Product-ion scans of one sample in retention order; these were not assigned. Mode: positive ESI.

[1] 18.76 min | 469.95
• 204.0995 → 367
• 207.0908 → 1000
• 437.2052 → 365
• 438.2127 → 406
• 438.2362 → 704
• 439.2360 → 477
• 443.1727 → 388
• 445.1877 → 428
• 445.2143 → 398
• 447.2072 → 364
• 453.1915 → 434
• 453.2155 → 385
• 455.1961 → 460
• 457.1992 → 445

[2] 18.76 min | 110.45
• 51.0216 → 123
• 55.9339 → 791
• 56.9411 → 141
• 57.9327 → 204
• 58.0642 → 1000
• 59.0720 → 262
• 59.9286 → 99
• 62.9267 → 159
• 65.0367 → 142
• 72.9358 → 312
• 77.0372 → 253
• 79.0525 → 100
• 81.9368 → 697
• 91.0524 → 328

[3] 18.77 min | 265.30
• 105.0679 → 826
• 119.0839 → 764
• 129.0667 → 603
• 131.0825 → 748
• 131.0857 → 737
• 133.0994 → 615
• 143.0854 → 605
• 145.0992 → 820
• 157.0992 → 833
• 164.0673 → 853
• 229.1298 → 920
• 229.1340 → 1000
• 257.1292 → 696
• 258.1116 → 865

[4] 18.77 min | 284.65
• 95.0855 → 584
• 105.0665 → 657
• 105.0694 → 708
• 107.0835 → 602
• 119.0839 → 893
• 131.0841 → 1000
• 135.0794 → 615
• 143.0820 → 696
• 145.0958 → 689
• 145.0992 → 901
• 157.1009 → 856
• 159.1169 → 692
• 161.0904 → 606
• 171.1131 → 696

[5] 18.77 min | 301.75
• 93.0689 → 617
• 105.0651 → 697
• 119.0839 → 978
• 121.0993 → 627
• 131.0825 → 711
• 133.1010 → 689
• 143.0837 → 657
• 145.0975 → 732
• 149.0954 → 661
• 157.0992 → 792
• 169.0971 → 888
• 169.1008 → 771
• 173.0967 → 864
• 183.1157 → 1000

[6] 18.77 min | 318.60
• 92.0478 → 180
• 108.0431 → 278
• 119.0823 → 44
• 145.0992 → 39
• 156.0101 → 367
• 161.0975 → 37
• 161.1064 → 55
• 162.1130 → 1000
• 163.1120 → 43
• 163.1174 → 46
• 165.0452 → 46
• 173.0523 → 36
• 224.0579 → 122
• 251.1381 → 123

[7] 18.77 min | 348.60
• 105.0679 → 735
• 119.0823 → 835
• 123.0786 → 832
• 131.0825 → 679
• 131.0857 → 812
• 133.0977 → 1000
• 135.0778 → 780
• 143.0820 → 820
• 145.0992 → 817
• 157.0992 → 787
• 159.1151 → 742
• 173.0911 → 697
• 189.0889 → 694
• 331.1682 → 685

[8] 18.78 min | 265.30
• 105.0679 → 798
• 119.0823 → 679
• 131.0825 → 501
• 143.0820 → 846
• 145.0975 → 716
• 155.0838 → 522
• 157.1009 → 609
• 164.0691 → 731
• 169.1008 → 486
• 229.1255 → 847
• 229.1298 → 1000
• 257.1247 → 510
• 258.1116 → 792
• 258.1184 → 548

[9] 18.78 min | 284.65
• 105.0651 → 624
• 105.0679 → 926
• 119.0823 → 796
• 119.0854 → 1000
• 123.0770 → 637
• 131.0841 → 777
• 133.0977 → 609
• 143.0854 → 779
• 145.0975 → 875
• 155.0821 → 607
• 157.1009 → 808
• 159.0797 → 606
• 161.0958 → 719
• 185.1292 → 609

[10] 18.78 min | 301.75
• 105.0694 → 715
• 119.0823 → 905
• 123.0786 → 1000
• 131.0857 → 705
• 133.0977 → 816
• 135.0745 → 678
• 135.0778 → 763
• 143.0837 → 858
• 145.0958 → 811
• 145.1009 → 792
• 145.1043 → 738
• 147.0811 → 744
• 149.0954 → 675
• 159.0779 → 737

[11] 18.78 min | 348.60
• 107.0835 → 756
• 119.0839 → 1000
• 121.0622 → 816
• 123.0786 → 679
• 135.0794 → 797
• 136.0602 → 859
• 145.0992 → 817
• 157.0974 → 948
• 157.1009 → 725
• 161.0940 → 679
• 169.0990 → 672
• 173.0948 → 744
• 211.1103 → 693
• 333.1716 → 688

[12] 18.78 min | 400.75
• 109.0626 → 737
• 119.0839 → 939
• 123.0802 → 745
• 133.0977 → 1000
• 135.0794 → 917
• 145.0975 → 732
• 149.0919 → 893
• 149.0954 → 700
• 159.0797 → 709
• 161.0922 → 730
• 173.1336 → 771
• 375.1725 → 720
• 385.1608 → 838
• 396.3248 → 697

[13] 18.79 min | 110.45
• 51.0216 → 138
• 55.9339 → 885
• 56.9400 → 182
• 57.9327 → 268
• 58.0642 → 1000
• 59.0709 → 314
• 59.9286 → 116
• 62.9267 → 167
• 65.0378 → 249
• 72.9358 → 393
• 77.0372 → 340
• 79.0525 → 124
• 81.9368 → 828
• 91.0537 → 614

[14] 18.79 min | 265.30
• 105.0665 → 659
• 105.0694 → 730
• 119.0839 → 577
• 129.0666 → 438
• 131.0825 → 425
• 131.0857 → 507
• 143.0854 → 486
• 145.0975 → 433
• 157.0974 → 527
• 164.0690 → 713
• 229.1297 → 954
• 257.1292 → 562
• 258.1116 → 1000
• 258.1184 → 497

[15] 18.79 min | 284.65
• 91.0524 → 501
• 93.0675 → 565
• 105.0679 → 1000
• 107.0835 → 864
• 119.0839 → 848
• 119.0869 → 674
• 131.0825 → 712
• 133.0993 → 469
• 143.0820 → 723
• 145.0975 → 631
• 145.1009 → 634
• 157.0974 → 551
• 171.1112 → 628
• 173.1317 → 504

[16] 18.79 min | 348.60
• 107.0835 → 998
• 119.0839 → 1000
• 123.0770 → 698
• 131.0841 → 812
• 135.0794 → 754
• 143.0820 → 752
• 143.0854 → 689
• 145.0992 → 957
• 147.0794 → 677
• 157.1009 → 777
• 161.0957 → 791
• 171.1149 → 768
• 173.0948 → 865
• 331.1784 → 716

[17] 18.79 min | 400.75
• 109.0640 → 700
• 119.0823 → 790
• 123.0770 → 625
• 133.0977 → 700
• 145.1009 → 626
• 149.0919 → 657
• 161.0939 → 715
• 213.1243 → 623
• 229.1191 → 684
• 229.1255 → 645
• 383.1823 → 709
• 389.1938 → 730
• 396.3192 → 880
• 396.3275 → 1000

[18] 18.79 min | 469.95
• 165.0866 → 505
• 165.0920 → 603
• 414.3309 → 1000
• 414.3394 → 938
• 435.2083 → 360
• 441.2329 → 418
• 441.2742 → 457
• 443.1992 → 356
• 443.2169 → 367
• 445.1757 → 424
• 447.2100 → 352
• 451.1792 → 435
• 455.2079 → 356
• 465.1825 → 352

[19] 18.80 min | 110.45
• 51.0216 → 146
• 55.9339 → 877
• 56.9400 → 138
• 57.9338 → 316
• 58.0642 → 1000
• 59.0720 → 328
• 59.9286 → 109
• 62.9278 → 160
• 65.0367 → 231
• 72.9358 → 371
• 77.0372 → 284
• 79.0525 → 150
• 81.9355 → 743
• 91.0537 → 781

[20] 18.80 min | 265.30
• 105.0679 → 741
• 119.0823 → 604
• 142.0762 → 460
• 143.0837 → 557
• 145.0992 → 515
• 157.0991 → 553
• 164.0672 → 633
• 169.0989 → 488
• 229.1297 → 975
• 230.1168 → 468
• 257.1246 → 551
• 257.1292 → 515
• 258.1093 → 1000
• 258.1139 → 690

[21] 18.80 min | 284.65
• 105.0679 → 996
• 107.0835 → 890
• 119.0823 → 977
• 119.0854 → 991
• 131.0825 → 749
• 131.0857 → 719
• 133.0993 → 686
• 143.0820 → 745
• 143.0871 → 725
• 145.0975 → 789
• 157.0991 → 1000
• 171.1112 → 792
• 181.1017 → 714
• 183.1156 → 716

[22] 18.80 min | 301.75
• 105.0665 → 766
• 105.0694 → 692
• 119.0823 → 795
• 119.0854 → 1000
• 131.0825 → 818
• 135.0778 → 902
• 143.0820 → 753
• 143.0871 → 673
• 145.0992 → 769
• 157.0956 → 642
• 157.0991 → 775
• 169.0971 → 660
• 183.1156 → 596
• 185.0929 → 692

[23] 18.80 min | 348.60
• 105.0679 → 1000
• 107.0835 → 820
• 109.0640 → 737
• 119.0823 → 953
• 123.0786 → 824
• 133.0993 → 765
• 135.0778 → 750
• 136.0602 → 859
• 145.0992 → 832
• 147.0794 → 734
• 157.1009 → 802
• 161.0939 → 744
• 169.0989 → 844
• 173.0948 → 747

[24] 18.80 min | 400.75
• 109.0625 → 972
• 121.0992 → 665
• 131.0825 → 666
• 145.0992 → 716
• 151.0732 → 751
• 159.1115 → 685
• 173.0911 → 671
• 187.1077 → 703
• 381.1732 → 672
• 387.1691 → 690
• 387.1885 → 704
• 396.3136 → 665
• 396.3219 → 1000
• 396.3303 → 888

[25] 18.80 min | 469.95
• 165.0884 → 1000
• 165.0938 → 477
• 396.3275 → 362
• 414.3251 → 662
• 414.3366 → 959
• 439.2152 → 375
• 441.2566 → 435
• 441.2713 → 750
• 443.1607 → 396
• 443.2051 → 430
• 445.1816 → 390
• 447.1833 → 354
• 453.1884 → 353
• 453.2033 → 361

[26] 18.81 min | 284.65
• 91.0524 → 740
• 105.0694 → 670
• 119.0839 → 1000
• 119.0870 → 583
• 121.0622 → 773
• 129.0683 → 633
• 131.0842 → 737
• 145.0976 → 920
• 157.0957 → 630
• 157.1010 → 616
• 159.1169 → 584
• 161.0905 → 592
• 169.0990 → 705
• 171.1132 → 675

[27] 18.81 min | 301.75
• 91.0538 → 663
• 105.0694 → 1000
• 119.0839 → 756
• 131.0826 → 831
• 133.0994 → 607
• 143.0821 → 782
• 143.0871 → 704
• 145.0993 → 727
• 157.0957 → 674
• 157.0992 → 888
• 159.1134 → 705
• 171.1150 → 766
• 173.0949 → 827
• 183.1157 → 610

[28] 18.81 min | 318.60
• 105.0680 → 395
• 108.0431 → 507
• 119.0839 → 487
• 131.0826 → 467
• 135.0795 → 420
• 145.0993 → 437
• 147.0795 → 500
• 157.0992 → 601
• 159.0780 → 421
• 162.1131 → 853
• 165.0470 → 459
• 169.0041 → 1000
• 171.0012 → 382
• 214.0251 → 500

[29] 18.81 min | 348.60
• 107.0821 → 744
• 119.0824 → 939
• 119.0855 → 825
• 123.0771 → 766
• 133.0994 → 764
• 135.0779 → 954
• 143.0838 → 750
• 145.0993 → 788
• 157.0992 → 1000
• 159.1152 → 828
• 161.0958 → 848
• 211.1084 → 914
• 331.1709 → 711
• 331.1913 → 769

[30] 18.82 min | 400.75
• 109.0611 → 764
• 119.0824 → 692
• 119.0855 → 711
• 161.0923 → 794
• 165.0885 → 1000
• 173.0930 → 688
• 211.0716 → 826
• 385.1967 → 827
• 387.1693 → 704
• 387.1776 → 726
• 391.1713 → 684
• 396.3194 → 935
• 396.3250 → 992
• 396.3306 → 660

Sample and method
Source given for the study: Water
Preparation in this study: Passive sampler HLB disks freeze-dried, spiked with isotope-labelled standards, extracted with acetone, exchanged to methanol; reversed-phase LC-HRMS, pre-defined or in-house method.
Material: river water passive sampler extract
Method: in-house method, reversed-phase LC-HRMS
